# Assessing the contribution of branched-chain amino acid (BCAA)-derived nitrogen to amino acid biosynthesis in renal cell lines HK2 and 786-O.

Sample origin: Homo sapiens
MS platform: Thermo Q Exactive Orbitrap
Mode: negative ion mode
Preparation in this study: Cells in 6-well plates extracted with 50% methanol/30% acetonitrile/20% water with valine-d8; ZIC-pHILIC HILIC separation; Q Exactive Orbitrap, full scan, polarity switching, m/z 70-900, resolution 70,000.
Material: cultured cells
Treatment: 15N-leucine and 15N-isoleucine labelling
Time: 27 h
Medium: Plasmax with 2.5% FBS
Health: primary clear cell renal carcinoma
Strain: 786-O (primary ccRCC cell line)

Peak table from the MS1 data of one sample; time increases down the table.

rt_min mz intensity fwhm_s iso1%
3.44 219.164 1.0e5 65 -
3.44 389.106 1.0e5 21 -
3.44 338.911 9.5e4 11 -
3.46 230.100 9.0e5 16 -
3.46 241.067 8.6e5 9 7
3.46 232.961 4.2e5 25 -
3.46 101.024 2.6e5 52 -
3.46 89.033 1.4e5 15 -
3.46 335.076 1.1e5 7 -
3.48 336.916 4.9e5 13 -
3.48 281.098 2.6e5 16 -
3.48 333.061 1.7e5 11 -
3.48 282.094 1.4e5 9 -
3.48 344.866 1.0e5 10 -
3.48 96.985 1.0e5 11 -
3.48 219.186 9.7e4 42 -
3.48 93.019 9.6e4 9 -
3.48 172.142 9.2e4 11 -
3.48 325.125 9.2e4 9 -
3.50 190.072 3.1e5 16 -
3.50 284.814 2.2e5 18 -
3.50 225.946 2.1e5 10 -
3.50 524.059 1.4e5 6 -
3.50 265.885 1.2e5 11 -
3.50 302.928 1.1e5 16 -
3.50 221.150 9.6e4 54 -
3.52 271.114 6.8e5 16 10
3.52 190.108 4.3e5 18 10
3.52 142.087 2.3e5 16 -
3.52 396.069 1.9e5 14 -
3.52 160.097 1.8e5 19 -
3.52 161.045 1.4e5 41 -
3.52 254.124 1.4e5 15 -
3.52 358.146 1.1e5 13 -
3.52 198.864 9.7e4 56 -
3.54 414.172 4.8e5 15 16
3.54 158.952 4.3e5 20 -
3.54 239.853 1.3e5 13 -
3.54 234.115 1.1e5 16 -
3.54 253.067 1.1e5 13 -
3.54 268.140 1.1e5 18 -
3.54 225.926 8.6e4 13 -
3.56 276.021 6.3e5 18 -
3.56 150.921 4.8e5 14 -
3.56 152.919 2.3e5 13 -
3.56 248.893 2.2e5 11 -
3.56 170.043 1.3e5 17 -
3.56 243.899 9.8e4 13 -
3.58 255.083 3.4e5 13 -
3.58 315.031 3.2e5 14 -
3.58 164.092 2.4e5 18 -
3.58 125.900 2.4e5 9 -
3.58 228.054 1.7e5 13 -
3.58 252.035 1.6e5 18 -
3.58 305.116 1.2e5 9 -
3.58 375.980 9.5e4 11 -
3.58 258.782 8.9e4 23 -
3.58 314.034 8.8e4 13 -
3.60 289.034 4.2e5 19 -
3.60 291.050 3.9e5 14 -
3.60 179.958 1.9e5 13 -
3.60 401.032 1.5e5 11 -
3.60 318.061 1.4e5 11 -
3.60 316.920 1.1e5 10 -
3.60 583.159 1.1e5 23 -
3.60 372.125 1.0e5 15 -
3.60 101.981 1.0e5 15 -
3.63 91.040 7.3e5 6 -
3.63 235.072 1.7e5 14 -
3.63 215.103 1.5e5 19 -
3.63 160.949 1.2e5 20 -
3.63 186.905 1.1e5 18 -
3.65 263.124 9.4e5 22 14
3.65 243.062 3.2e5 13 -
3.65 161.913 2.7e5 15 -
3.65 125.900 1.8e5 9 -
3.65 241.852 1.3e5 11 -
3.65 365.983 1.1e5 11 -
3.65 264.108 1.1e5 22 -
3.65 124.984 1.1e5 14 -
3.65 196.037 8.8e4 14 -
3.67 140.986 7.6e5 18 -
3.67 281.006 6.8e5 21 -
3.67 135.066 2.7e5 15 -
3.67 340.099 1.4e5 14 -
3.67 367.045 1.4e5 14 -
3.67 300.120 1.2e5 26 -
3.67 356.142 1.1e5 15 -
3.67 450.961 8.8e4 13 -
3.69 326.120 3.1e5 17 15
3.69 353.102 2.3e5 19 -
3.69 354.115 1.7e5 22 34
3.69 230.150 1.4e5 22 -
3.69 231.943 1.1e5 15 -
3.69 370.110 1.1e5 17 -
3.71 152.986 5.9e5 24 -
3.71 119.035 2.4e5 26 -
3.71 273.039 9.5e4 12 -
3.71 393.064 8.9e4 13 -
3.71 117.036 8.7e4 14 -
3.73 152.002 1.0e6 21 5
3.73 358.110 4.5e5 15 17
3.73 295.114 1.4e5 14 -
3.73 275.973 1.3e5 14 -
3.73 306.768 1.3e5 17 -
3.73 187.072 1.2e5 18 -
3.73 251.822 1.1e5 15 -
3.73 295.021 1.0e5 28 -
3.73 291.119 9.1e4 23 -
3.73 370.974 8.6e4 10 -
3.75 283.078 5.1e5 15 -
3.75 175.047 1.7e5 13 -
3.75 415.046 1.4e5 18 -
3.75 297.768 1.4e5 19 -
3.75 196.037 1.0e5 10 -
3.78 116.035 4.7e5 57 -
3.78 295.769 1.6e5 19 -
3.78 220.082 1.5e5 15 -
3.78 197.027 1.2e5 22 -
3.78 360.714 1.1e5 19 -
3.80 316.738 8.3e5 15 -
3.80 318.737 3.6e5 15 -
3.80 218.010 3.2e5 22 -
3.80 248.956 3.1e5 19 -
3.80 237.091 3.1e5 18 -
3.80 80.965 2.2e5 5 -
3.80 304.770 1.5e5 21 -
3.80 190.015 9.8e4 14 -
3.80 93.019 9.2e4 10 -
3.82 217.835 1.0e6 19 -
3.82 251.165 1.7e5 223 -
3.82 206.837 1.4e5 19 -
3.82 130.022 8.7e4 35 -
3.84 313.931 1.9e5 21 -
3.84 128.030 1.7e5 9 -
3.84 211.882 1.3e5 14 -
3.84 191.030 9.4e4 21 -
3.86 106.981 1.0e6 15 -
3.86 207.953 8.2e5 26 -
3.86 235.953 5.6e5 27 -
3.86 268.078 5.2e5 15 11
3.86 129.032 3.8e5 10 -
3.86 238.039 2.3e5 21 -
3.86 270.751 2.2e5 23 -
3.86 261.109 8.8e4 23 -
3.86 227.960 8.8e4 18 -
3.86 258.003 8.6e4 13 -
3.88 268.753 1.6e5 23 -
3.88 296.073 9.4e4 14 -
3.90 150.017 3.8e5 19 -
3.90 190.009 1.3e5 12 -
3.90 312.104 1.3e5 15 -
3.90 128.049 1.2e5 20 -
3.90 128.019 8.6e4 14 -
3.90 329.065 8.6e4 18 -
3.93 213.012 4.4e5 14 -
3.93 114.936 3.3e5 8 -
3.93 225.963 1.6e5 18 -
3.93 224.803 1.4e5 18 -
3.93 429.061 9.6e4 24 -
3.93 277.103 9.4e4 28 -
3.93 155.107 8.9e4 9 -
3.95 129.032 4.5e5 11 -
3.95 124.991 4.0e5 4 -
3.95 215.987 1.4e5 13 -
3.97 130.087 8.6e5 8 -
3.97 302.000 4.1e5 9 -
3.97 111.020 3.2e5 36 -
3.97 155.009 2.7e5 19 -
3.97 226.083 1.6e5 14 -
3.97 141.989 1.0e5 26 -
3.97 333.119 9.7e4 23 -
3.97 279.059 9.5e4 10 -
3.97 374.918 9.2e4 24 -
3.97 144.066 8.7e4 17 -
3.97 407.079 8.7e4 32 -
3.97 226.801 8.7e4 21 -
3.99 224.023 4.0e5 18 10
3.99 185.970 1.3e5 15 -
3.99 168.050 8.7e4 38 -
4.01 131.009 3.5e5 15 -
4.01 142.982 2.2e5 23 -
4.01 201.113 2.2e5 29 -
4.01 276.987 1.1e5 10 -
4.03 144.030 4.5e5 22 -
4.03 316.008 2.5e5 39 -
4.03 296.940 1.8e5 22 -
4.03 179.034 1.6e5 26 -
4.03 194.905 1.6e5 27 -
4.03 361.068 1.2e5 17 -
4.03 232.082 1.2e5 40 -
4.03 93.019 1.1e5 15 -
4.05 125.900 3.3e5 28 -
4.05 271.078 1.7e5 13 -
4.05 408.162 1.5e5 10 -
4.05 125.967 1.4e5 10 -
4.07 311.109 4.0e5 22 12
4.07 208.028 3.2e5 20 -
4.07 222.764 1.7e5 32 -
4.07 174.947 1.5e5 52 -
4.07 144.111 1.3e5 223 -
4.07 273.039 1.1e5 18 -
4.07 266.117 9.5e4 17 -
4.07 421.112 9.1e4 17 -
4.07 103.015 8.7e4 15 -
4.10 403.102 7.5e5 17 15
4.10 176.056 6.3e5 24 9
4.10 248.113 4.3e5 36 16
4.10 126.995 4.0e5 5 -
4.10 95.976 2.1e5 14 -
4.10 80.012 2.1e5 211 -
4.10 260.026 1.7e5 20 -
4.10 224.762 1.3e5 37 -
4.10 332.065 1.2e5 13 -
4.10 220.766 9.3e4 20 -
4.12 182.012 4.8e5 25 -
4.12 126.019 2.1e5 20 -
4.12 490.171 1.5e5 10 -
4.12 256.236 8.6e4 9 -
4.14 279.119 6.8e5 19 14
4.14 372.096 2.4e5 19 -
4.14 177.012 1.4e5 25 -
4.14 352.037 1.2e5 13 -
4.16 654.128 1.5e5 17 -
4.16 148.007 1.0e5 15 -
4.16 224.113 9.3e4 18 -
4.16 301.071 8.7e4 20 -
4.16 302.055 8.6e4 11 -
4.18 129.092 6.4e5 177 -
4.18 334.027 4.7e5 17 -
4.18 79.956 3.8e5 15 -
4.18 124.995 3.6e5 20 -
4.18 334.081 3.5e5 14 16
4.18 124.976 3.5e5 10 -
4.18 210.052 2.8e5 14 -
4.18 124.997 2.3e5 22 -
4.18 376.933 2.1e5 27 -
4.18 210.057 1.9e5 23 -
4.18 127.897 1.7e5 84 -
4.18 124.984 1.5e5 20 -
4.18 210.027 1.3e5 20 -
4.18 364.091 1.3e5 11 -
4.18 350.112 1.3e5 24 -
4.18 122.971 1.1e5 20 -
4.18 444.080 1.0e5 24 -
4.18 79.955 9.9e4 24 -
4.18 107.980 9.1e4 6 -
4.20 358.024 4.8e5 20 -
4.20 210.076 2.7e5 17 -
4.20 297.047 1.5e5 219 -
4.20 249.109 1.1e5 20 -
4.20 211.133 9.1e4 34 -
4.20 124.952 8.5e4 11 -
4.22 250.036 7.4e5 28 -
4.22 232.026 4.6e5 31 -
4.22 124.999 1.5e5 24 -
4.22 231.098 1.3e5 28 -
4.22 361.092 1.1e5 19 -
4.22 125.008 9.6e4 15 -
4.24 443.077 5.8e5 28 -
4.24 211.043 3.5e5 25 -
4.24 124.985 2.5e5 18 -
4.24 80.965 2.2e5 24 -
4.24 300.953 1.4e5 23 -
4.24 272.044 9.8e4 10 -
4.27 123.902 1.0e6 14 -
4.27 105.936 6.8e5 51 -
4.27 125.991 6.0e5 24 -
4.27 344.065 3.3e5 15 -
4.27 192.033 2.4e5 27 -
4.27 591.057 1.5e5 18 -
4.27 676.110 1.4e5 19 -
4.27 202.968 1.1e5 11 -
4.29 272.972 7.2e5 20 -
4.29 210.033 5.2e5 24 -
4.29 125.900 3.5e5 15 -
4.29 250.989 1.8e5 14 -
4.29 421.131 1.2e5 25 -
4.29 265.049 9.6e4 25 -
4.29 363.108 9.4e4 19 -
4.31 334.092 1.6e5 15 -
4.31 210.016 1.5e5 29 -
4.31 144.957 1.2e5 22 -
4.31 223.798 1.1e5 49 -
4.31 299.955 1.1e5 23 -
4.31 207.830 9.9e4 30 -
4.31 306.942 8.7e4 11 -
4.33 395.079 3.7e5 15 -
4.33 124.977 3.5e5 14 -
4.33 79.957 3.3e5 23 -
4.33 218.066 2.4e5 36 -
4.33 146.973 2.3e5 23 -
4.33 125.029 8.8e4 8 -
4.35 123.902 1.0e6 9 -
4.35 145.098 2.4e5 23 -
4.35 419.134 2.2e5 18 -
4.35 210.009 1.8e5 12 -
4.35 219.164 1.1e5 168 -
4.35 404.086 9.0e4 13 -
4.35 180.812 8.9e4 75 -
4.37 126.995 6.5e5 12 -
4.37 178.815 1.7e5 89 -
4.37 207.102 1.3e5 125 -
4.37 234.157 1.1e5 171 -
4.37 122.971 1.0e5 44 -
4.39 125.005 3.6e5 22 -
4.41 108.996 4.1e5 9 -
4.41 124.978 1.9e5 9 -
4.41 124.980 1.3e5 51 -
4.43 163.072 5.9e5 22 -
4.43 653.116 2.5e5 13 -
4.43 203.834 1.9e5 87 -
4.43 116.080 1.8e5 239 -
4.43 655.111 1.7e5 14 -
4.43 270.956 1.3e5 33 -
4.46 167.979 8.8e5 19 -
4.46 226.068 5.3e5 16 12
4.46 338.058 4.8e5 15 -
4.46 287.055 3.4e5 19 -
4.46 114.936 3.3e5 10 -
4.46 116.071 2.4e5 16 -
4.46 178.072 2.3e5 23 -
4.46 176.817 1.2e5 89 -
4.46 132.867 1.1e5 54 -
4.48 209.969 4.2e5 14 -
4.48 674.168 1.5e5 19 41
4.48 239.059 1.1e5 151 -
4.48 169.975 9.1e4 15 -
4.50 212.059 4.8e5 19 -
4.50 146.966 1.3e5 14 -
4.50 75.009 1.0e5 33 -
4.50 219.166 9.7e4 106 -
4.52 102.019 6.3e5 25 -
4.52 348.096 4.2e5 16 15
4.52 232.979 3.5e5 18 -
4.52 125.900 3.3e5 10 -
4.52 275.055 2.5e5 13 -
4.54 226.039 2.5e5 34 -
4.54 273.076 1.1e5 13 -
4.54 651.099 1.0e5 18 -
4.56 109.992 1.5e5 18 -
4.56 207.953 1.2e5 15 -
4.58 108.996 8.8e5 24 -
4.58 196.010 3.3e5 20 14
4.58 302.055 1.7e5 11 -
4.58 122.971 9.5e4 6 -
4.60 224.059 3.8e5 30 11
4.60 285.093 3.3e5 16 -
4.60 346.081 2.1e5 20 -
4.60 467.110 1.0e5 33 -
4.60 332.102 9.1e4 15 -
4.63 332.967 1.6e5 29 -
4.65 250.982 3.2e5 30 -
4.65 222.098 2.7e5 18 -
4.65 122.980 8.8e4 40 -
4.67 200.989 7.0e5 29 -
4.67 239.052 2.1e5 15 -
4.67 118.051 1.7e5 37 -
4.67 184.058 1.1e5 19 -
4.67 523.137 9.8e4 25 -
4.69 463.117 1.0e6 29 18
4.69 137.035 7.0e5 11 9
4.69 148.043 5.6e5 8 -
4.69 407.134 4.8e5 25 16
4.69 509.122 2.6e5 29 -
4.69 609.100 1.8e5 30 31
4.69 339.140 1.6e5 11 -
4.69 93.019 1.1e5 24 -
4.69 300.039 9.6e4 15 -
4.71 239.140 7.1e5 157 -
4.71 248.985 4.6e5 30 -
4.71 144.975 2.9e5 206 -
4.71 286.060 1.5e5 15 -
4.71 231.087 8.6e4 48 -
4.73 391.139 3.1e5 15 13
4.73 444.219 2.4e5 15 -
4.73 137.986 1.8e5 34 -
4.73 410.177 1.0e5 25 -
4.73 182.057 9.5e4 23 -
4.73 264.108 9.1e4 28 -
4.73 262.144 8.7e4 92 -
4.75 228.018 5.5e5 24 -
4.75 215.067 1.9e5 28 -
4.75 93.046 1.8e5 27 -
4.75 511.119 1.8e5 25 -
4.75 611.097 1.4e5 24 -
4.75 282.961 1.2e5 23 -
4.75 325.107 1.0e5 14 -
4.77 125.900 3.7e5 18 -
4.77 179.056 1.4e5 53 -
4.77 345.134 1.1e5 24 -
4.77 423.129 8.5e4 19 -
4.79 121.029 7.4e5 125 -
4.79 279.119 3.6e5 23 13
4.79 322.009 9.4e4 19 -
4.81 137.035 8.7e5 10 -
4.81 405.118 8.5e5 20 -
4.81 317.111 1.9e5 20 -
4.81 157.025 1.6e5 25 -
4.81 380.167 1.1e5 20 -
